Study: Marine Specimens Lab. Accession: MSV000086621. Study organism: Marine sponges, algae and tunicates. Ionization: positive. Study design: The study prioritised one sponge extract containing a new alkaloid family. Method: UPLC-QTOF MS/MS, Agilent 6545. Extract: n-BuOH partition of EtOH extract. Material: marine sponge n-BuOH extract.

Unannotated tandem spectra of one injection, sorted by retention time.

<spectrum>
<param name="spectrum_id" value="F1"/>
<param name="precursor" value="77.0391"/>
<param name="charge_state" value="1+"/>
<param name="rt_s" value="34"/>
<moz>51.023 50.016 77.038 52.026 62.990 63.023</moz>
<RelativeIntensity>999 493 110 74 28 21</RelativeIntensity>
</spectrum>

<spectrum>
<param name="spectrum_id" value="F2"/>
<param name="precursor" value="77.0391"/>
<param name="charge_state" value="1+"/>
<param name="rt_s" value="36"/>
<moz>51.023 50.015 77.038 74.013 53.037 52.025 63.997 63.022</moz>
<RelativeIntensity>999 856 158 76 75 44 36 29</RelativeIntensity>
</spectrum>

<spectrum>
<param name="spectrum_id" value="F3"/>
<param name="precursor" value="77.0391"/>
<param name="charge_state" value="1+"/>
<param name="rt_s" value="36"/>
<moz>51.024 50.016 77.039 53.038 52.027 74.014 62.987 73.010 63.998</moz>
<RelativeIntensity>999 933 209 63 53 40 33 24 22</RelativeIntensity>
</spectrum>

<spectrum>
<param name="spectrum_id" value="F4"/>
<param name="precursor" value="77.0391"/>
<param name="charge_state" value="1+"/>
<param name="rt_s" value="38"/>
<moz>51.023 50.016 52.028 63.998 77.040 53.039 74.013 62.014 62.990</moz>
<RelativeIntensity>999 586 155 138 105 36 31 21 20</RelativeIntensity>
</spectrum>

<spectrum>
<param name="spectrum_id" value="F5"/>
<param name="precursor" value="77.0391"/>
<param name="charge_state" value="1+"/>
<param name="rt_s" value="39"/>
<moz>51.023 50.015 62.990 74.016 77.039 63.997 53.038 63.020 73.006 52.025 61.008</moz>
<RelativeIntensity>999 760 205 90 80 74 55 30 29 23 23</RelativeIntensity>
</spectrum>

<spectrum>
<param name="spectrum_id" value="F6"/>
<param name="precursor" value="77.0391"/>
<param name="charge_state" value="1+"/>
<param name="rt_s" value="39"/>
<moz>51.024 50.015 64.000 63.021 62.990 74.016 52.028 50.904</moz>
<RelativeIntensity>999 612 145 98 91 75 56 23</RelativeIntensity>
</spectrum>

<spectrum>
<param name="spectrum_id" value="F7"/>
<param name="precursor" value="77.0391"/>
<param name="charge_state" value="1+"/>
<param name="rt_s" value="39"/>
<moz>51.022 50.016 63.999 52.025 77.039 75.022 62.987</moz>
<RelativeIntensity>999 781 118 100 62 53 22</RelativeIntensity>
</spectrum>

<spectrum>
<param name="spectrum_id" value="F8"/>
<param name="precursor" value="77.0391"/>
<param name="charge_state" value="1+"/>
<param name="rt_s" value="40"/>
<moz>51.023 50.015 63.998 52.026 62.989 74.016 77.039 73.008 53.039 75.021 63.023 61.008 75.010</moz>
<RelativeIntensity>999 855 420 256 174 162 128 73 71 59 36 32 23</RelativeIntensity>
</spectrum>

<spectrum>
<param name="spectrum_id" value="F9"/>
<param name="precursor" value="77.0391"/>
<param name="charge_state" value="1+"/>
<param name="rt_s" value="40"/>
<moz>51.022 50.014 63.997 62.990 53.038 74.018 62.024 61.009 51.086</moz>
<RelativeIntensity>999 894 282 139 125 71 60 47 23</RelativeIntensity>
</spectrum>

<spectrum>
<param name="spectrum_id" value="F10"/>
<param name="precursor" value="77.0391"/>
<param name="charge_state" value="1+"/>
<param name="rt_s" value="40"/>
<moz>51.023 50.015 63.996 62.988 61.008 52.031 53.040 77.039 62.019 50.971</moz>
<RelativeIntensity>999 894 269 194 160 141 88 47 43 24</RelativeIntensity>
</spectrum>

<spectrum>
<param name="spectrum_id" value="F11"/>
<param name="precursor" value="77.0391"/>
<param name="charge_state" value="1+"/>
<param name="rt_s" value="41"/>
<moz>51.023 63.998 50.016 61.007 62.990 50.072 65.001 77.039 50.692 50.971 52.031</moz>
<RelativeIntensity>999 547 519 133 76 58 54 36 35 31 26</RelativeIntensity>
</spectrum>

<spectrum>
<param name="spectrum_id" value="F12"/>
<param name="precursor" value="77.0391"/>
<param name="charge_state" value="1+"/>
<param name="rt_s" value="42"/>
<moz>51.023 50.015 63.998 62.989 77.039 52.020 63.021 62.016 61.010 52.030</moz>
<RelativeIntensity>999 960 699 379 181 61 58 51 46 24</RelativeIntensity>
</spectrum>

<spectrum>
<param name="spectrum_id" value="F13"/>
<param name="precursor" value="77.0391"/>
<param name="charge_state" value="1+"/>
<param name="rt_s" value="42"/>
<moz>51.022 50.015 63.997 62.989 77.036 53.037 74.017 63.024 61.007 52.026 64.984 62.013 63.688</moz>
<RelativeIntensity>999 560 460 208 171 107 78 53 46 43 31 20 20</RelativeIntensity>
</spectrum>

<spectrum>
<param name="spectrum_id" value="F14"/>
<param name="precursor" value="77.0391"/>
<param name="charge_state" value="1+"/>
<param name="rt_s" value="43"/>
<moz>51.022 63.997 50.015 52.024 62.989 77.038 62.013 56.964 74.013</moz>
<RelativeIntensity>999 693 634 122 121 89 74 39 26</RelativeIntensity>
</spectrum>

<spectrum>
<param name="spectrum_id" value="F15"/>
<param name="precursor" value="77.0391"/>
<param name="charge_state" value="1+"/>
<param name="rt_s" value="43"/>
<moz>51.022 63.996 50.014 62.989 52.025 62.016 65.000 53.037</moz>
<RelativeIntensity>999 819 563 260 119 64 51 46</RelativeIntensity>
</spectrum>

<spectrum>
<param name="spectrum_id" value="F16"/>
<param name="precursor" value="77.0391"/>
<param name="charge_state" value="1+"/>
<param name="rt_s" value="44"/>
<moz>51.023 63.997 50.015 62.990 53.039 61.007 52.027 77.039 74.018 63.022 50.971 52.019 62.014 60.986</moz>
<RelativeIntensity>999 792 712 553 102 75 72 68 63 50 28 27 25 22</RelativeIntensity>
</spectrum>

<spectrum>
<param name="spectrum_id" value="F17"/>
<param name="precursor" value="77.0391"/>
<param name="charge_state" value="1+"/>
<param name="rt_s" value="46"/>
<moz>62.990 51.025 63.998 50.016 61.011 62.017 74.016 63.943 77.038 73.006 64.098 63.020 52.034 58.063</moz>
<RelativeIntensity>999 971 959 711 333 123 99 96 90 86 66 56 36 30</RelativeIntensity>
</spectrum>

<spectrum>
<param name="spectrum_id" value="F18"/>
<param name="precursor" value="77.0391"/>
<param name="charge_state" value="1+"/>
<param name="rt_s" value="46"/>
<moz>51.023 63.998 50.015 62.990 62.940 77.039 74.014 63.942 61.010</moz>
<RelativeIntensity>999 720 701 445 72 43 39 36 36</RelativeIntensity>
</spectrum>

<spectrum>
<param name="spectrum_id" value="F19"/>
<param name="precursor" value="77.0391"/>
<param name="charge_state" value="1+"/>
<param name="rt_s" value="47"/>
<moz>63.999 62.991 51.024 50.016 52.019 51.012 61.011 74.018 65.995 62.018 73.007 64.390 77.040 63.238</moz>
<RelativeIntensity>999 986 556 551 297 255 106 86 73 64 56 49 38 24</RelativeIntensity>
</spectrum>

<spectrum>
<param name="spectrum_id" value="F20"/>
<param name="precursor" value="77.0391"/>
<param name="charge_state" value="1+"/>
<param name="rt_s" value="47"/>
<moz>51.023 63.998 62.990 50.015 51.013 53.038 52.018 62.017 61.006 58.994</moz>
<RelativeIntensity>999 667 579 412 132 80 61 46 46 26</RelativeIntensity>
</spectrum>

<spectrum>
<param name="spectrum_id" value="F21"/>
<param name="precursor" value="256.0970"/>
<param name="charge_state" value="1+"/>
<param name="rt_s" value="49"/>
<moz>116.017 135.012 89.009 106.034 109.045 162.020 241.035 134.025 91.026 77.011 79.026 144.009 120.015 238.049 152.056 109.032 123.061 254.046</moz>
<RelativeIntensity>999 650 508 328 325 315 277 260 234 214 210 164 161 153 127 124 123 120</RelativeIntensity>
</spectrum>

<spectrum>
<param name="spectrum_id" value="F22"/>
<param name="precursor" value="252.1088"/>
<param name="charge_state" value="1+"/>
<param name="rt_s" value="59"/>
<moz>134.994 178.023 110.005 161.000 133.999 135.998 162.004 82.991 82.021 79.009 162.060 103.024 122.065 194.030 80.028 135.080 72.061 106.994</moz>
<RelativeIntensity>999 343 303 266 199 154 103 65 64 59 56 54 54 53 51 49 47 44</RelativeIntensity>
</spectrum>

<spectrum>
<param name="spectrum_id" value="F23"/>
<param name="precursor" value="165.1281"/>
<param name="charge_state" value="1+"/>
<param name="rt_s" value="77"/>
<moz>55.014 52.999 76.993 79.008 67.010 81.025 68.990 58.025 91.010 95.038 92.988 64.998 54.000 54.978 92.009 57.030 103.004 80.010</moz>
<RelativeIntensity>999 831 625 560 499 462 448 312 285 256 227 221 177 175 163 149 140 138</RelativeIntensity>
</spectrum>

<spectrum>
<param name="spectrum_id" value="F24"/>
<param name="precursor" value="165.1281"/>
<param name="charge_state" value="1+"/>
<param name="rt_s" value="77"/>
<moz>55.013 67.010 64.995 79.008 81.024 76.993 97.028 115.006 54.977 68.989 54.007 96.042 53.001 77.992 109.017 83.000 95.012 94.992</moz>
<RelativeIntensity>999 653 502 491 416 255 233 225 208 131 130 128 123 118 108 108 97 96</RelativeIntensity>
</spectrum>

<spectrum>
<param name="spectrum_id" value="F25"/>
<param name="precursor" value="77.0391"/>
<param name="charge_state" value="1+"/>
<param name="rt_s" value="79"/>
<moz>51.022 50.014 62.989 63.995 74.012 52.016 73.010 51.056</moz>
<RelativeIntensity>999 507 125 79 52 44 31 27</RelativeIntensity>
</spectrum>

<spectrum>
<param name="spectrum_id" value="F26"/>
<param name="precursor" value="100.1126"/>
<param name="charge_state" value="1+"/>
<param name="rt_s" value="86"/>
<moz>51.023 72.937 58.063 65.036 74.013 71.927 74.922 77.036 56.932</moz>
<RelativeIntensity>999 526 485 433 351 331 278 243 106</RelativeIntensity>
</spectrum>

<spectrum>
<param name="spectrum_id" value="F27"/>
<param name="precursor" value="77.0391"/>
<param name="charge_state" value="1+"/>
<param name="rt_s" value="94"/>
<moz>51.021 50.013 77.036 62.987 63.019 53.037 61.008</moz>
<RelativeIntensity>999 492 175 71 52 45 37</RelativeIntensity>
</spectrum>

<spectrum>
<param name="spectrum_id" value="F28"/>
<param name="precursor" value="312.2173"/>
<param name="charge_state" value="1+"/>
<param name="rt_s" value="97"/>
<moz>54.979 81.025 105.024 80.989 91.009 147.032 79.012 67.013 93.024 69.027 119.036 71.044 137.011 194.136 70.022 123.068 71.016 133.016</moz>
<RelativeIntensity>999 892 829 827 709 645 589 580 466 461 452 435 369 366 312 303 298 297</RelativeIntensity>
</spectrum>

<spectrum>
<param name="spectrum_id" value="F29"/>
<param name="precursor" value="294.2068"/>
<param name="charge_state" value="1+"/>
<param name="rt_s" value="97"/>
<moz>93.024 81.026 67.013 105.025 71.045 84.037 80.016 57.029 121.018 124.029 217.116 96.037 71.017 95.044 54.980 129.025 91.010 86.052</moz>
<RelativeIntensity>999 804 529 449 447 430 368 360 354 336 297 294 270 269 257 255 251 244</RelativeIntensity>
</spectrum>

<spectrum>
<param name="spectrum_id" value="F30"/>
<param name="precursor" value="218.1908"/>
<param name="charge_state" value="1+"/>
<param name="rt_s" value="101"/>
<moz>91.007 67.011 146.046 96.032 93.023 55.014 109.026 110.046 121.049 105.022 80.006 79.009 76.993 148.058 147.053 94.020 120.030 151.069</moz>
<RelativeIntensity>999 803 687 672 639 618 614 581 540 481 473 448 440 439 405 386 369 323</RelativeIntensity>
</spectrum>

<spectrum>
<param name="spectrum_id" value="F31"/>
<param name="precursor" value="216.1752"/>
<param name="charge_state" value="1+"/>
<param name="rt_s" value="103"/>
<moz>131.025 120.031 91.010 146.048 58.027 130.017 133.036 79.011 132.029 105.022 110.939 134.047 141.021 76.997 147.050 186.077 148.060 160.055</moz>
<RelativeIntensity>999 851 549 460 420 384 376 297 292 291 271 253 248 230 229 215 192 187</RelativeIntensity>
</spectrum>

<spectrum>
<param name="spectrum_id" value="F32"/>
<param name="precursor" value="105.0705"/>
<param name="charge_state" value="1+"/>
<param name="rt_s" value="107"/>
<moz>51.020 77.036 50.012 52.023 53.035 78.037 79.050 102.041</moz>
<RelativeIntensity>999 416 184 71 47 27 26 22</RelativeIntensity>
</spectrum>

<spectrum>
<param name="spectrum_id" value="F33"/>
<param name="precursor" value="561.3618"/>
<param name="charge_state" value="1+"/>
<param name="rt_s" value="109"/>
<moz>222.095 203.100 281.143 150.039 192.060 246.106 543.310 525.301 466.257 221.113 206.096 467.276 180.047 465.267 164.056 149.056 86.050 136.059</moz>
<RelativeIntensity>999 951 905 759 624 488 468 452 401 366 362 342 294 290 283 280 280 266</RelativeIntensity>
</spectrum>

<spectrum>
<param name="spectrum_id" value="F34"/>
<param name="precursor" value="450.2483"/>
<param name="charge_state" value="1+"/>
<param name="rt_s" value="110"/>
<moz>55.015 93.024 69.028 97.054 95.039 164.055 121.053 107.997 147.029 81.027 136.024 109.012 71.023 122.011 192.085 201.059 109.053 107.040</moz>
<RelativeIntensity>999 843 797 715 687 645 604 560 555 434 358 353 352 350 349 345 342 330</RelativeIntensity>
</spectrum>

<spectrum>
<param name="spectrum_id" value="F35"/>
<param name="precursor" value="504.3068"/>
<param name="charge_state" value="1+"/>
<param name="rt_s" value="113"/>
<moz>422.231 258.107 84.035 95.015 55.014 110.022 81.024 310.141 190.046 105.019 423.233 93.023 176.050 95.037 109.051 161.042 133.045 260.075</moz>
<RelativeIntensity>999 575 515 512 493 479 458 448 435 432 425 373 372 369 368 350 333 309</RelativeIntensity>
</spectrum>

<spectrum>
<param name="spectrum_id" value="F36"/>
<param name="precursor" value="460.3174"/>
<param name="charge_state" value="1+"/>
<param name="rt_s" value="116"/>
<moz>95.013 424.248 260.121 425.252 81.025 191.050 123.068 204.057 190.041 135.067 95.034 174.048 272.123 442.264 83.041 192.057 166.069 162.043</moz>
<RelativeIntensity>999 249 183 155 141 103 94 82 80 66 65 61 60 59 55 51 46 46</RelativeIntensity>
</spectrum>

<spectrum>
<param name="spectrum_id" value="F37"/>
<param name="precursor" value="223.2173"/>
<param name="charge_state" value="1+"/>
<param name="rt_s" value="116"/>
<moz>97.028 55.015 98.030 56.009 83.016 57.031 109.026 80.001 167.104 110.050 105.019 111.042 182.042 96.026 96.982 57.011 68.923 99.954</moz>
<RelativeIntensity>999 155 130 118 98 88 60 53 50 46 45 37 37 36 34 30 27 25</RelativeIntensity>
</spectrum>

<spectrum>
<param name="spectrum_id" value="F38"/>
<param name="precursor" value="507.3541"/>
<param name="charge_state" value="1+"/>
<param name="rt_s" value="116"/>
<moz>386.256 81.025 232.112 220.115 489.293 430.243 150.037 385.266 123.066 107.035 192.061 95.037 190.067 217.112 152.055 178.069 387.255 107.995</moz>
<RelativeIntensity>999 829 662 642 616 574 545 540 508 503 501 446 444 423 421 411 393 362</RelativeIntensity>
</spectrum>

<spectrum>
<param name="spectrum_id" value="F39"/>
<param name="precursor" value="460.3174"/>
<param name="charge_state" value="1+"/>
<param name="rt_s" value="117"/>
<moz>95.015 260.123 177.037 95.039 190.045 424.247 123.067 112.037 81.025 272.121 55.016 191.050 261.125 147.067 425.251 94.007 178.070 119.036</moz>
<RelativeIntensity>999 289 230 220 219 188 188 123 115 111 97 91 91 77 76 66 64 62</RelativeIntensity>
</spectrum>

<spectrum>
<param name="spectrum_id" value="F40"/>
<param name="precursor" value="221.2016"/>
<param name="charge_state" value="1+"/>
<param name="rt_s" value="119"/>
<moz>95.014 83.015 57.029 165.088 80.005 82.020 94.006 78.998 97.030 68.008 108.020 122.035 151.072 81.012 107.015 55.017 77.990 121.025</moz>
<RelativeIntensity>999 742 734 454 394 347 289 268 244 211 195 179 168 159 156 86 72 71</RelativeIntensity>
</spectrum>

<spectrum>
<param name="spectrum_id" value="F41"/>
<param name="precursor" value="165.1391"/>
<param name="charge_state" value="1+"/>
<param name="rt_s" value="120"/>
<moz>78.996 66.999 68.006 80.002 94.004 76.991 121.027 94.017 50.982 77.988 107.011 51.991 147.967 82.020 95.009 58.022 95.995 81.012</moz>
<RelativeIntensity>999 659 536 294 232 224 214 193 170 160 144 133 129 126 121 118 117 108</RelativeIntensity>
</spectrum>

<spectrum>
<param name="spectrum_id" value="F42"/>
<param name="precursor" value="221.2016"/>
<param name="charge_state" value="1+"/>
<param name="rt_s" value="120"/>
<moz>83.014 95.014 97.031 57.030 55.013 149.054 80.002 151.068 94.004 135.040 81.011 105.019 108.018 165.085 94.016 70.023 76.995 96.016</moz>
<RelativeIntensity>999 569 341 304 267 214 204 194 193 187 164 159 149 127 126 119 115 112</RelativeIntensity>
</spectrum>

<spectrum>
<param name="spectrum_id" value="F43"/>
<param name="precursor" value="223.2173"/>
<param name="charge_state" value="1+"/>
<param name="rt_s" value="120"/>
<moz>83.014 97.028 153.083 110.035 56.016 70.037 153.067 81.000 91.007 67.015 107.015 82.007 121.012 110.006 52.999 138.047 78.995 68.006</moz>
<RelativeIntensity>999 466 139 122 109 106 86 75 74 72 65 63 58 58 55 49 48 45</RelativeIntensity>
</spectrum>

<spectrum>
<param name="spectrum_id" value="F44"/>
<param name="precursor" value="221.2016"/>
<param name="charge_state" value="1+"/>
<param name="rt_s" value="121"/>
<moz>83.014 78.997 95.014 151.072 165.086 68.007 97.029 94.018 81.011 108.020 67.012 54.978 82.021 105.021 94.007 109.027 57.031 109.015</moz>
<RelativeIntensity>999 771 698 521 350 342 296 284 267 235 199 192 191 184 156 152 148 139</RelativeIntensity>
</spectrum>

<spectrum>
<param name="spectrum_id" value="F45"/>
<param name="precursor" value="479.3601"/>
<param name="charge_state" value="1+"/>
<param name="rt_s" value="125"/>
<moz>192.060 220.116 178.067 95.037 402.252 461.304 150.044 232.119 149.055 217.116 69.028 384.239 83.039 210.095 70.022 462.299 73.020 110.013</moz>
<RelativeIntensity>999 981 708 685 683 672 640 581 537 533 530 488 420 399 344 341 338 334</RelativeIntensity>
</spectrum>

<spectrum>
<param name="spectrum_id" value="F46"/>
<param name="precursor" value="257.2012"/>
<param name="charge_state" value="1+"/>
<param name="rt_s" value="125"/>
<moz>105.022 79.009 76.994 83.015 103.006 106.025 104.012 80.014 84.017 55.004 109.024 96.021 187.064 110.037 78.940</moz>
<RelativeIntensity>999 281 146 142 137 121 56 53 48 38 32 30 28 20 20</RelativeIntensity>
</spectrum>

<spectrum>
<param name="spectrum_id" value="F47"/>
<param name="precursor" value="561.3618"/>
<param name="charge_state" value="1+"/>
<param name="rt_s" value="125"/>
<moz>484.261 150.037 483.275 526.287 485.260 153.000 192.060 544.317 107.991 543.309 176.049 84.032 205.068 135.039 143.028 527.290 70.019 115.055</moz>
<RelativeIntensity>999 482 362 214 203 195 191 146 141 135 135 110 107 103 102 101 101 100</RelativeIntensity>
</spectrum>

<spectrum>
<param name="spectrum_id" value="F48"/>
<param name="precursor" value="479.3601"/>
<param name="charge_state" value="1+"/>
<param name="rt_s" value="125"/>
<moz>192.057 461.297 95.036 81.023 402.247 150.036 232.111 123.065 220.110 83.038 69.024 384.238 190.067 178.069 245.107 147.065 462.301 401.259</moz>
<RelativeIntensity>999 936 907 885 873 840 825 794 686 645 584 559 528 523 507 446 424 411</RelativeIntensity>
</spectrum>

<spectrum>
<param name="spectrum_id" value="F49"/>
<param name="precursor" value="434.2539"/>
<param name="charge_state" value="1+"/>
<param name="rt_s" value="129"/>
<moz>81.025 95.037 147.064 107.037 110.010 190.070 93.023 119.034 135.063 69.027 71.006 107.997 133.050 164.055 182.023 79.010 105.021 121.049</moz>
<RelativeIntensity>999 822 793 600 585 513 451 360 358 350 334 333 332 323 321 290 290 271</RelativeIntensity>
</spectrum>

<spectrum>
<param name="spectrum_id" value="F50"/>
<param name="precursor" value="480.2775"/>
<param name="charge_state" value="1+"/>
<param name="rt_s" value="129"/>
<moz>136.024 372.242 107.996 150.039 93.022 81.025 138.041 107.035 95.038 121.050 206.100 137.029 122.012 191.076 133.050 105.020 416.235 178.066</moz>
<RelativeIntensity>999 269 268 232 218 210 201 198 173 163 159 158 157 134 133 130 126 104</RelativeIntensity>
</spectrum>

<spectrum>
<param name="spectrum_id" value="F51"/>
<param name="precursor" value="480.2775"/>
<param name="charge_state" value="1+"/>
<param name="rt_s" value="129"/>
<moz>136.026 107.995 372.233 95.040 150.038 164.051 81.025 94.018 110.012 147.064 178.070 93.022 137.030 91.007 135.064 191.078 121.050 123.012</moz>
<RelativeIntensity>999 394 310 261 255 236 219 210 192 186 180 169 166 163 142 139 134 122</RelativeIntensity>
</spectrum>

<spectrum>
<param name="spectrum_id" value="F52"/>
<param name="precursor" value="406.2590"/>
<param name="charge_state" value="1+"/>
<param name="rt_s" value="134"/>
<moz>110.009 81.024 162.039 95.038 164.056 107.036 124.023 55.014 69.024 133.047 121.050 79.006 109.050 105.022 159.062 119.036 190.068 163.037</moz>
<RelativeIntensity>999 984 809 803 732 726 625 610 591 548 495 495 486 443 439 366 326 320</RelativeIntensity>
</spectrum>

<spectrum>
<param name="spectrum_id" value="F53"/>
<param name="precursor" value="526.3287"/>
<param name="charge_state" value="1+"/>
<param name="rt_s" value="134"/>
<moz>95.014 508.277 260.122 177.035 190.043 509.273 272.121 261.124 123.065 178.043 510.276 191.053 93.023 174.048 81.025 112.037 94.004 246.111</moz>
<RelativeIntensity>999 662 483 411 310 294 286 149 136 134 119 114 114 112 110 109 107 101</RelativeIntensity>
</spectrum>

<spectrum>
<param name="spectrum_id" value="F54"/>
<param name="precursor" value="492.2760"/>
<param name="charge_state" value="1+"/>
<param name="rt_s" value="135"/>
<moz>428.230 410.216 429.237 219.078 160.019 411.221 220.083 430.237 460.203 135.026 140.022 122.979 412.225 130.019 92.984 69.025 128.026 300.139</moz>
<RelativeIntensity>999 310 293 273 191 101 100 66 63 59 52 49 43 40 40 38 37 36</RelativeIntensity>
</spectrum>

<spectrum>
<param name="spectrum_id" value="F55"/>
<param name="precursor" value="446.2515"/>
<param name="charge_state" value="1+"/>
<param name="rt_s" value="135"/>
<moz>428.193 219.130 429.190 107.038 95.038 152.079 431.187 384.212 384.192 210.124 220.121 149.077 368.170 176.983 402.205 147.062 386.192 431.208</moz>
<RelativeIntensity>999 270 261 253 239 233 222 215 207 199 175 164 159 156 133 127 122 115</RelativeIntensity>
</spectrum>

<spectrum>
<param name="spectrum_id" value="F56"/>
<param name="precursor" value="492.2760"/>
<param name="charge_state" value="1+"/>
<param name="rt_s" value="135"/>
<moz>428.230 410.212 429.235 219.081 206.070 160.019 150.036 411.219 430.235 460.200 81.021 109.051 126.042 282.097 177.067 461.200 152.003 191.089</moz>
<RelativeIntensity>999 467 464 275 211 175 153 150 94 89 74 64 56 56 56 52 52 45</RelativeIntensity>
</spectrum>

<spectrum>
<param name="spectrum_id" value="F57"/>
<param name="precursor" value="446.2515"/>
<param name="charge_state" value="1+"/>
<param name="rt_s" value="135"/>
<moz>428.194 429.200 193.005 69.031 173.042 190.071 373.231 93.024 176.985 181.074 72.046 131.031 208.075 105.021 202.049 154.065 430.190 366.182</moz>
<RelativeIntensity>999 385 251 215 212 192 191 177 174 141 140 129 126 122 106 103 103 82</RelativeIntensity>
</spectrum>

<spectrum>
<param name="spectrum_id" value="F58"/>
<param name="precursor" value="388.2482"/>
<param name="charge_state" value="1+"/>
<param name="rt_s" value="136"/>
<moz>95.038 95.997 67.012 121.052 93.023 107.037 105.023 135.065 91.011 55.014 136.023 69.029 107.994 119.037 80.005 81.025 108.033 131.034</moz>
<RelativeIntensity>999 671 646 586 499 451 408 393 385 380 377 376 353 342 323 278 273 272</RelativeIntensity>
</spectrum>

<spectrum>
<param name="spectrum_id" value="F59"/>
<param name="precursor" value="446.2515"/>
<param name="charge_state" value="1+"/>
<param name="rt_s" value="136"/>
<moz>428.192 55.014 429.196 258.043 95.036 133.995 316.133 233.143 93.021 386.177 109.050 191.095 257.076 98.009 83.003 206.094 430.204 372.196</moz>
<RelativeIntensity>999 301 280 238 161 149 141 137 135 130 126 124 122 122 119 111 103 102</RelativeIntensity>
</spectrum>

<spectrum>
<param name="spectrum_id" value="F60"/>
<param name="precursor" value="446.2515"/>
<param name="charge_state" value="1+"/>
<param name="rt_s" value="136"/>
<moz>428.194 245.073 147.065 105.020 111.989 366.168 173.037 81.022 275.133 251.191 152.059 188.072 181.048 166.067 160.057 429.192 314.109 141.019</moz>
<RelativeIntensity>999 371 362 318 317 314 306 267 262 262 242 221 210 209 200 200 200 180</RelativeIntensity>
</spectrum>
